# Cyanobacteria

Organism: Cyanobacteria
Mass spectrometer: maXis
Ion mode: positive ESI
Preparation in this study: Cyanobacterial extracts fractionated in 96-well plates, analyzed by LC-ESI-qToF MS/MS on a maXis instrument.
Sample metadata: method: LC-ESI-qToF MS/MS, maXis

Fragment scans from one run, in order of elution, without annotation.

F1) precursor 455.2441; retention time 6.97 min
mz,intensity
455.2445,100
453.3274,5
453.2723,4
314.1331,4
211.0340,4
310.2964,3
156.1431,3
386.2866,3
217.1963,3
385.3132,3
219.1100,3
248.1734,3
162.1386,3
424.2516,3
309.2861,3
373.9628,3
441.6566,3
214.1652,3

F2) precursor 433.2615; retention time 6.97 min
mz,intensity
310.1776,100
284.1766,98
312.1685,68
350.2032,53
198.0889,41
285.1775,40
418.2652,40
390.2433,37
122.0940,35
326.2078,33
334.2734,33
430.2553,33
431.2840,32
309.2047,29
287.1635,29
323.0496,29
364.2849,28
430.3323,26

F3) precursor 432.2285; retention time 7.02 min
mz,intensity
432.2280,100
350.2099,4
122.0946,4
338.2197,4
105.0704,3
419.2776,3
418.2668,2
396.2695,2
430.2595,2
226.1181,2
412.2649,2
284.1027,2
351.2676,2
246.2053,2
305.0600,2
334.2710,2
153.0500,2
158.1117,2

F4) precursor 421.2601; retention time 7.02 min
mz,intensity
421.2578,100
419.2760,49
419.1918,9
323.2538,8
293.1327,8
359.8278,7
293.0077,7
194.0013,6
221.1151,6
168.0561,6
142.0565,6
275.1965,6
181.7835,6
381.2511,6
345.1952,6
325.2285,6
105.0704,5
155.0707,5

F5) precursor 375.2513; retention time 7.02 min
mz,intensity
375.2507,100
130.9324,13
105.0684,12
372.2889,12
219.0777,11
373.3042,10
256.1440,9
373.2706,9
341.1837,9
145.0084,8
234.1552,8
309.2107,8
373.1899,8
296.2086,8
123.1203,8
119.0839,7
258.1852,7
141.0690,7

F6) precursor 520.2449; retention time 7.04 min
mz,intensity
520.2443,100
517.3542,4
518.3158,3
518.3594,2
259.1182,2
441.3007,2
225.1166,2
302.2508,2
273.1500,2
437.2511,2
211.0428,2
303.1580,2
162.9685,2
219.1043,2
301.1929,2
221.1181,2
277.1877,2
309.2824,2

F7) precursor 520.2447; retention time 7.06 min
mz,intensity
520.2445,100
421.2607,1
432.2258,1
518.3657,1
517.3339,1

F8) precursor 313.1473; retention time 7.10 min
mz,intensity
280.2645,100
281.2664,30
313.1460,25
213.1630,7
198.1790,7
257.1867,5
275.1968,5
215.1761,5
193.0536,5
311.2540,5
153.0204,4
161.0281,4
131.0818,4
210.1734,4
235.1247,4
170.1557,4
294.8845,4
95.0869,4

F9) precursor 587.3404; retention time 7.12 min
mz,intensity
313.1472,100
314.1522,31
331.1611,25
315.1965,12
163.0497,10
270.3139,9
315.1524,9
333.1647,8
319.1711,8
585.3181,7
332.1648,7
193.0514,6
372.2675,6
135.0499,6
177.0542,6
63.0207,5
219.0894,5
332.9185,5

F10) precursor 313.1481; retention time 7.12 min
mz,intensity
280.2630,100
313.1492,86
281.2669,33
275.2024,18
175.1461,16
215.1801,14
311.2596,13
129.0749,11
193.0533,10
227.1157,9
91.0562,9
95.0843,9
145.1045,9
211.0664,9
201.0415,8
151.0742,8
163.1499,8
169.0301,8

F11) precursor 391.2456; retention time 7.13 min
mz,intensity
391.2457,100
293.2086,7
389.2957,6
104.9990,5
130.0956,4
389.2239,4
188.0978,4
291.1707,4
164.0602,4
166.0854,4
188.9832,4
121.0619,4
231.0619,4
257.1100,3
263.1673,3
191.0711,3
265.0757,3
331.2247,3

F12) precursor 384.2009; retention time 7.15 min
mz,intensity
384.2002,100
382.2721,25
319.1620,11
270.3147,6
233.1145,6
113.0207,5
142.0620,5
365.2590,5
325.6876,4
307.2236,4
318.2854,4
197.0836,4
351.2574,4
188.1550,4
177.1653,4
163.1182,4
307.2640,4
137.0577,4

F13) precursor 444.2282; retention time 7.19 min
mz,intensity
444.2269,100
442.2614,4
408.2490,3
441.3470,3
409.2329,3
149.0967,2
415.2604,2
307.2397,2
163.1114,2
278.1658,2
195.0894,2
239.1055,2
158.0740,2
159.0564,2
300.1745,2
208.0865,2
301.2997,2
407.2889,2

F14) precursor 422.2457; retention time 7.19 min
mz,intensity
390.2183,100
392.2149,46
131.0495,29
391.2222,20
422.2448,20
420.2793,16
184.0517,12
119.0881,11
313.1539,10
167.0248,9
224.2025,8
419.2838,8
419.2365,7
393.2206,7
207.1789,6
109.1008,6
357.3137,6
420.2515,6

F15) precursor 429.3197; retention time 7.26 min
mz,intensity
429.3189,100
386.2318,8
145.1066,8
327.1160,7
160.0696,6
189.0461,6
391.2074,6
307.1874,6
261.1628,6
82.0744,6
247.2399,6
256.1183,6
371.6954,6
153.0695,6
177.0276,6
248.1263,6
314.0978,6
171.1221,5

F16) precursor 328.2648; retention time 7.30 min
mz,intensity
328.2614,100
105.0719,17
122.0994,10
298.6899,10
190.1195,10
249.1776,9
285.3046,9
120.0795,9
148.0728,9
218.1505,8
106.0723,8
236.1998,8
165.0021,8
199.0258,8
286.3039,8
187.2252,7
285.2743,7
261.0598,7

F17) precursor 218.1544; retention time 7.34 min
mz,intensity
184.1076,100
218.1543,95
105.0713,86
209.1282,86
200.1309,55
122.0967,53
193.1141,45
133.1024,41
175.0418,39
164.0958,37
103.9310,36
185.1206,36
100.1115,35
209.0782,35
176.0439,34
178.0513,34
103.0563,33
106.0765,31

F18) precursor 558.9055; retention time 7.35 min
mz,intensity
379.2623,100
379.7646,49
380.2657,18
363.7539,11
363.2495,11
347.2365,8
380.7674,5
381.2566,4
364.2529,4
347.7383,3
200.1237,3
366.2071,3
370.1583,3
348.7428,2
209.1304,2
367.7063,2
364.7712,2
105.0703,2

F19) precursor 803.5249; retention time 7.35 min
mz,intensity
444.2411,100
382.2720,41
445.2461,22
398.2378,12
383.2728,11
416.2478,7
417.2453,5
399.2461,5
448.3123,4
448.2308,4
442.2239,4
441.2342,3
400.2318,3
446.2512,3
445.3198,3
394.3037,3
227.1426,2
382.3497,2

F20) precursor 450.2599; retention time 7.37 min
mz,intensity
382.2724,100
383.2753,59
129.0724,11
384.2721,11
199.1580,10
348.2865,10
195.1117,9
346.1970,8
410.2656,8
315.2277,7
323.2003,7
385.3055,7
302.2505,7
434.2436,6
448.2896,5
349.2878,5
385.2692,5

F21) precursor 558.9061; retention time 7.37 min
mz,intensity
379.2614,100
379.7631,45
380.2669,27
363.2525,18
363.7486,18
348.7503,7
268.0881,6
169.1958,6
183.0684,6
347.7539,6
233.1329,5
193.1222,5
207.1001,5
294.2797,5
379.8432,5
366.2108,5
556.1623,5
381.2754,5

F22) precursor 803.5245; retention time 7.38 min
mz,intensity
444.2411,100
382.2725,63
445.2427,48
416.2428,18
398.2339,16
348.2895,12
447.3298,11
478.2733,9
384.2924,9
272.9065,8
349.2448,8
199.1580,8
265.0725,8
293.1541,8
111.0805,7
271.0356,7
308.9796,7
446.2514,7

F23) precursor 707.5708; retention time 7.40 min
mz,intensity
382.2735,100
348.2878,30
383.2760,25
349.2912,6
384.2775,3

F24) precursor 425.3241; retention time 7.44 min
mz,intensity
425.3239,100
348.2870,41
323.2200,30
349.2900,20
407.3144,17
292.2663,15
113.0215,9
352.2867,9
324.2913,8
423.2629,8
253.1421,7
351.2507,7
353.2842,7
324.2262,7
311.2225,6
281.2079,6
392.3214,6
298.2056,5

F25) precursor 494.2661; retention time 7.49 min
mz,intensity
494.2661,100
278.2097,1
426.2673,1
279.2127,1
462.2342,1
166.0861,1
188.0673,1

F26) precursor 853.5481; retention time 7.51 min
mz,intensity
494.2650,100
496.2623,39
495.2667,28
382.2718,26
497.2624,8
383.2736,7
462.2408,2
189.0497,2
260.2009,1
426.2731,1
464.2379,1
495.3611,1
808.0185,1
493.2535,1

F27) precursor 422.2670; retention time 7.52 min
mz,intensity
422.2680,100
386.2701,36
295.1892,17
267.1484,15
393.3441,10
127.1096,10
196.1389,10
181.0837,10
149.0603,9
350.2462,9
420.2821,9
158.9586,8
226.1030,8
379.1847,8
400.2424,8
149.0895,8
420.1581,8
175.1446,7

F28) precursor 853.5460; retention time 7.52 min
mz,intensity
494.2646,100
496.2616,34
495.2661,30
382.2707,26
497.2643,9
383.2743,6
462.2391,3
498.2724,2
428.2767,2
384.2732,2
279.2106,1
494.5421,1
354.2355,1
426.2585,1
260.1975,1
464.2351,1
278.2096,1

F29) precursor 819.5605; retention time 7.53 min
mz,intensity
494.2654,100
382.2702,37
496.2613,37
495.2692,29
497.2666,9
348.2857,7
383.2747,7
462.2388,5
278.2098,3
349.2880,3
463.2424,3
382.3499,2
494.3563,2
328.2635,2
307.9275,2
269.1907,2
226.9538,2
459.2810,2

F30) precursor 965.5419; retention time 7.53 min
mz,intensity
494.2637,100
495.2668,26
496.2638,26
497.2657,14
498.2607,6
413.7047,5
255.2115,5
186.9967,5
187.0783,5
268.9981,5
493.8633,5
607.3766,4
493.1559,4
610.3213,4
677.3407,4
651.1403,4
369.9288,4
566.2759,4

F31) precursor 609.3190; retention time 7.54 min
mz,intensity
609.3143,100
331.1848,17
284.3360,14
457.1617,14
607.3571,14
383.2749,14
269.9225,12
382.2705,12
281.1580,12
287.1837,12
201.1091,12
319.2119,11
443.1971,11
226.9447,11
308.2278,11
326.3044,11
330.6706,11
607.2897,11

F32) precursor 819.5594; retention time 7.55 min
mz,intensity
494.2649,100
382.2724,71
495.2667,44
496.2598,32
383.2758,22
497.2627,18
460.2171,16
349.2932,11
348.2938,11
463.2334,11
321.1849,9
223.1379,9
751.5128,9
180.0994,8
481.1240,8
314.2185,7
459.3226,7
372.2328,7

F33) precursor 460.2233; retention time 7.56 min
mz,intensity
460.2225,100
155.0255,24
279.1943,5
204.0244,4
157.0221,4
157.0472,3
321.1824,3
416.2087,3
383.1693,3
415.2195,3
152.9957,3
232.1401,3
189.1748,3
378.2379,3
262.0706,3
289.1094,3
188.1087,3
316.1576,3

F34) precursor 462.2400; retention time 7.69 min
mz,intensity
462.2398,100
278.2094,2

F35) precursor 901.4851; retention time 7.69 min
mz,intensity
462.2383,100
464.2360,37
463.2416,27
465.2378,10
466.2473,2
278.2078,2
463.3060,1
462.1771,1
462.0473,1
171.0571,1
479.0135,1
125.0513,1

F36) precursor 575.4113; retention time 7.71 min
mz,intensity
575.4105,100
307.1907,9
349.3227,9
456.2215,9
149.0577,9
169.0688,9
494.2919,9
252.1396,9
115.0547,8
330.0988,8
423.3131,8
153.0916,8
397.2692,8
460.3757,8
127.0848,8
148.0438,8
237.1108,8
572.3990,8

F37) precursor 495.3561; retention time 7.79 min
mz,intensity
495.3549,100
288.9215,5
181.0863,4
196.1276,3
203.0641,3
492.2467,3
256.1405,3
338.1168,3
158.9711,3
208.1052,3
428.1425,3
455.3377,3
266.1881,3
454.0179,2
226.1717,2
279.2190,2
392.0265,2
261.9674,2

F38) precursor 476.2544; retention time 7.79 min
mz,intensity
476.2539,100
352.2841,32
292.2607,25
353.2862,18
325.2898,16
122.0945,15
474.3794,11
113.0990,10
248.1983,10
185.0610,10
203.1067,9
237.1998,9
293.2708,9
208.0290,8
134.1146,8
167.0794,8
217.1522,8
203.1350,8

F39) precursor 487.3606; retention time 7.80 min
mz,intensity
487.3609,100
338.2559,13
392.3167,11
226.9506,11
259.1307,10
389.8268,9
118.0846,8
338.1021,8
426.9655,8
324.2848,8
161.0910,8
343.2266,8
450.2345,8
257.1162,8
169.1025,7
485.3911,7
194.1120,7
186.0370,7

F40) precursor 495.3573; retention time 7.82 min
mz,intensity
495.3544,100
493.2485,8
492.2461,7
149.0615,3
493.2791,3
135.0520,3
448.2475,3
181.0782,3
321.1598,3
141.0594,3
179.1843,3
328.2464,2
441.1503,2
121.0289,2
324.0876,2
278.2038,2
124.0783,2
345.1799,2

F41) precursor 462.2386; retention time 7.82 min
mz,intensity
462.2395,100
460.2249,66
392.3087,37
393.3161,24
155.0285,20
157.0227,18
278.2107,14
279.1902,14
415.2886,13
157.1095,11
189.0569,11
211.1466,11
408.1487,10
223.1527,10
408.7440,10
221.1839,9
250.1745,9
149.1088,9

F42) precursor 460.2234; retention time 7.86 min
mz,intensity
460.2221,100
155.0250,19
392.3110,15
279.1928,8
262.1751,7
393.3130,6
157.0206,5
414.2208,5
280.1936,3
204.0172,2
415.2918,2
80.8761,2
149.1404,1
404.8423,1
344.1786,1
157.0447,1
357.7087,1
379.2437,1

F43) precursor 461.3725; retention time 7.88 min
mz,intensity
461.3723,100
392.3124,4
262.1791,1
155.0271,1
414.2957,1
279.1883,1
414.2233,1
442.4308,1
280.2037,1
459.3275,1
459.3859,1

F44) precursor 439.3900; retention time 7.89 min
mz,intensity
352.2839,100
292.2628,55
439.3841,40
324.2903,38
353.2883,30
407.3626,28
166.0880,20
320.2558,19
386.2651,19
301.1680,15
149.0591,14
408.3603,12
185.0369,12
321.2657,11
148.0761,11
236.2000,11
121.1035,11
293.2690,11

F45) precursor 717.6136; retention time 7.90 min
mz,intensity
348.2870,100
349.2910,35
396.2846,34
393.3132,16
392.3139,14
262.1779,10
397.2950,7
382.2620,7
324.3316,6
210.0723,6
438.3001,6
179.0726,5
309.2175,5
171.8728,5
277.0782,5
395.9259,5
544.2856,5
291.2930,5

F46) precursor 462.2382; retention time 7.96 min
mz,intensity
462.2369,100
460.2214,10
278.2097,6
382.2250,4
460.3044,4
279.1914,4
459.2698,4
155.0256,3
331.1484,3
265.2278,3
335.9282,3
255.1604,3
392.3734,3
443.3510,3
166.0930,3
320.0444,3
263.1639,3
279.2422,3

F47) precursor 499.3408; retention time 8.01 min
mz,intensity
499.3395,100
329.1721,11
226.9516,8
496.3604,6
497.3602,6
362.9247,6
145.0897,5
478.3468,5
497.3151,5
497.2663,5
420.3168,4
218.1622,4
418.3320,4
456.3957,4
372.3209,4
453.5429,4
468.3098,4
468.6932,4

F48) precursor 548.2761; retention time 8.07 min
mz,intensity
548.2748,100
546.3686,8
246.0804,5
545.3636,5
460.2426,4
208.1699,4
496.1128,4
293.2066,4
164.1036,4
488.2709,4
262.9769,3
291.1979,3
189.0517,3
266.0390,3
296.0749,3
329.1633,3
158.9662,3
219.1248,3

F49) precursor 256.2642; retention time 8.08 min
mz,intensity
256.2632,100
207.1697,7
141.9972,6
143.9987,6
137.0953,5
139.1138,5
186.1811,5
189.1624,5
242.2272,5
130.1228,5
236.0105,5
239.1426,5

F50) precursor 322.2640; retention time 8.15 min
mz,intensity
322.2669,100
139.1113,56
268.2021,54
300.1228,52
283.1774,48
163.1463,47
121.0619,41
235.1245,41
182.1243,40
163.1081,39
151.0375,38
274.2001,38
178.9554,36
303.2236,35
303.2756,35

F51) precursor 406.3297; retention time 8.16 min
mz,intensity
406.3280,100
372.2366,8
337.2680,8
404.2032,7
372.7590,7
403.3152,6
271.2255,6
182.0795,6
303.1866,6
136.0622,6
117.0724,6
171.0023,5
222.1164,5
167.0846,5
203.1351,5
264.1885,5
366.1485,5
217.0291,5

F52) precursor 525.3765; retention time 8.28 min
mz,intensity
525.3748,100
522.6012,43
423.2718,37
523.5944,27
155.0295,16
411.2726,16
185.0409,12
507.3706,11
494.2662,9
127.0332,9
111.0804,8
424.2737,8
111.1182,7
275.2014,7
119.1054,7
471.5070,7
483.2654,7
147.0468,6

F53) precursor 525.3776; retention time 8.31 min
mz,intensity
525.3756,100
522.5942,61
523.5973,29
423.2699,23
133.0864,14
424.2766,13
391.2508,13
183.0279,12
229.0935,9
509.2763,8
522.4753,8
243.9556,8
265.1469,8
278.2156,8
437.2971,8
275.1912,8
293.2187,8
269.1906,7

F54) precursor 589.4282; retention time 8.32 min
mz,intensity
307.2241,100
589.4256,26
308.2269,19
289.1816,3
586.3694,3
587.2899,3
235.1275,2
159.1217,2
555.3646,2
327.2449,2
374.1938,2
488.2971,2
335.2174,2
480.6876,2
563.3525,2
133.1070,2
169.9863,2
445.3618,2

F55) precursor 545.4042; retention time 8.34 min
mz,intensity
545.4022,100
263.1203,20
279.1094,12
339.0839,11
365.3075,10
280.1878,10
235.1795,9
290.1866,9
291.1654,9
421.1745,8
489.9963,8
105.0683,8
149.0895,8
157.1371,8
402.1000,8
443.2392,8
367.1853,8
372.2905,8

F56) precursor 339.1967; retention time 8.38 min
mz,intensity
339.1962,100
130.0857,12
279.1926,12
95.0882,9
119.0839,9
337.2693,9
133.1278,8
277.2242,8
285.2814,8
139.0035,7
337.2285,7
275.0479,7
281.2250,7
294.2808,7
323.2412,6

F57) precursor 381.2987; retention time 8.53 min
mz,intensity
381.2981,100
379.2802,4
308.3255,3
158.1640,2
225.2119,1
195.1115,1
332.2285,1
130.0871,1
282.1533,1
363.3182,1
106.0785,1
191.1370,1
133.1004,1
147.9469,1
286.3376,1
318.1601,1
338.3071,1
343.7061,1

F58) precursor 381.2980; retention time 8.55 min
mz,intensity
381.2972,100
379.2790,3
378.3274,2
225.0658,2
257.1515,2
337.7513,2
130.0895,2
193.0958,2
250.8836,2
364.7638,2
359.2804,2
361.2978,2
117.0682,2
319.2263,2
336.3627,2
193.9375,1
235.1520,1
294.7271,1

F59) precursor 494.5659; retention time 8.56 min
mz,intensity
494.5647,100
492.2709,17
226.9538,10
165.0560,9
325.0023,9
451.2575,8
119.0860,7
295.2057,7
242.1219,7
343.2233,7
425.3265,7
492.3165,7
381.2998,7
145.1019,6
459.3434,6
167.0642,6
226.9987,6
307.2189,6

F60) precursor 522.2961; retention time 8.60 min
mz,intensity
522.2946,100
306.2407,2
423.3216,2
483.3309,2
188.1085,1
279.1424,1
507.5034,1
520.3893,1
276.1497,1
326.8956,1
342.2281,1
149.0553,1
279.1898,1
225.0804,1
360.3862,1
304.1995,1
357.9722,1
164.1059,1

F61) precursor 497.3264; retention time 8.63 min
mz,intensity
497.3238,100
494.5667,87
495.5658,59
427.1796,14
226.9500,12
439.2215,12
170.1498,10
459.3645,10
457.3181,9
149.0846,9
235.1428,9
495.4319,9
374.1129,8
447.3129,8
328.1673,8
434.3257,8
418.2143,8
158.0940,8

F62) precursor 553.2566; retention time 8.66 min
mz,intensity
553.2556,100
299.1995,18
550.2462,12
551.3864,12
551.3434,9
419.1869,8
137.0627,7
239.0872,7
175.0683,6
197.0487,6
301.2293,6
405.3033,6
461.1068,6
230.2429,6
550.3015,6
519.3555,5
550.6611,5
551.4586,5

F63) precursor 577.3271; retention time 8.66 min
mz,intensity
577.3257,100
361.2299,12
575.4147,12
334.2126,9
433.2399,9
429.7217,8
513.3721,8
247.0899,8
359.2466,8
362.2635,8
453.3147,7
361.1465,7
294.1057,7
309.1057,7
575.3488,7
219.0954,6
299.1993,6
523.2363,6

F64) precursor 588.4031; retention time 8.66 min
mz,intensity
588.4022,100
570.3834,8
547.4011,8
586.4197,7
358.2076,5
542.3837,5
303.1752,4
571.3895,4
545.4287,4
299.1927,4
312.1965,4
435.1772,4
294.1910,4
248.1704,4
165.1327,4
251.1643,4
585.3631,4
585.4226,4

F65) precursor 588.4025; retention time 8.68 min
mz,intensity
588.4012,100
570.3894,14
571.3990,11
544.4018,8
573.3882,7
585.3808,6
293.1813,6
279.0829,6
329.1885,6
344.2638,6
398.0912,6
246.0616,6
374.1670,6
171.0805,5
433.1280,5
458.9808,5
482.3255,5
251.0412,5

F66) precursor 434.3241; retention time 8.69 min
mz,intensity
434.3246,100
365.2724,12
226.9538,11
294.1875,11
256.2363,10
249.1621,10
371.1586,9
299.1999,9
370.2197,9
135.0522,9
397.2815,9
318.3059,8
310.1527,8
337.1224,8
276.1249,8
264.1530,8
363.2487,8
393.2099,8

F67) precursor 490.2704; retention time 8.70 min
mz,intensity
490.2693,100
306.2390,3
420.3371,1
421.3486,1
288.9250,1
488.4014,1
418.1046,1
442.2929,1
290.2071,1
166.0905,1
254.7317,1
123.1225,1
217.1202,1
307.2467,1
332.6862,1
175.9622,1
292.9463,1
157.0872,1

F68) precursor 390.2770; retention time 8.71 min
mz,intensity
390.2771,100
388.2809,16
360.1978,10
388.4034,10
150.0242,8
168.9836,8
383.1716,8
100.0718,8
356.3064,8
186.1268,7
344.7589,7
237.9223,7
162.1057,7
385.0790,7
95.0824,6
357.3140,6

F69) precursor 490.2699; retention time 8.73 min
mz,intensity
490.2701,100
420.3426,4
487.3677,3
488.2989,3
466.1937,2
488.4189,2
148.0778,2
228.2419,2
381.2921,2
437.1926,2
276.9325,2
390.2241,2
160.9598,2
176.1100,2
219.1189,2
272.9427,2
363.3663,2
467.4106,2

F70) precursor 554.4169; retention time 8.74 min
mz,intensity
554.4183,100
536.3995,15
301.1893,9
498.4606,9
521.3985,9
351.2153,9
509.3843,9
288.9268,8
419.2774,8
552.3997,8
416.8561,8
167.0693,8
171.0779,8
220.1395,8
363.1842,8
551.4880,8
113.0653,7
218.0008,7

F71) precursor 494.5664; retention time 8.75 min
mz,intensity
494.5647,100
492.2667,15
226.9506,6
492.5489,5
147.1179,4
252.1367,4
242.2906,4
491.2732,4
207.0629,4
424.9120,4
320.1302,4
381.2998,4
395.2451,4
460.7863,4
361.8957,4
430.3076,4
186.0643,3
226.0855,3

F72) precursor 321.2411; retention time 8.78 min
mz,intensity
321.2394,100
249.8884,5
319.2262,5
179.1472,5
191.0987,5
170.0979,4
319.1465,4
251.1768,4
104.0568,4
314.1897,4
167.1388,4
237.8854,4
303.3034,4
279.1960,4
279.2492,4
308.1755,4
239.2257,3
299.1755,3

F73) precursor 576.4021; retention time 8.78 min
mz,intensity
576.4033,100
441.1425,9
259.0829,9
188.1033,8
187.0892,8
239.2442,8
398.7944,8
135.1239,8
274.1903,8
267.0854,8
365.6538,8
481.3731,8
423.3299,8
186.1512,7
306.8911,7
353.2997,7
189.0791,7
362.2101,7

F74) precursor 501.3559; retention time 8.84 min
mz,intensity
501.3527,100
345.2666,27
346.2605,23
345.7676,20
226.9501,19
344.2701,14
339.2933,13
499.3366,12
344.7702,8
219.0312,7
342.7742,7
402.2756,7
231.1254,6
352.3873,6
336.2823,6
193.1290,6
296.1673,6
381.6962,6
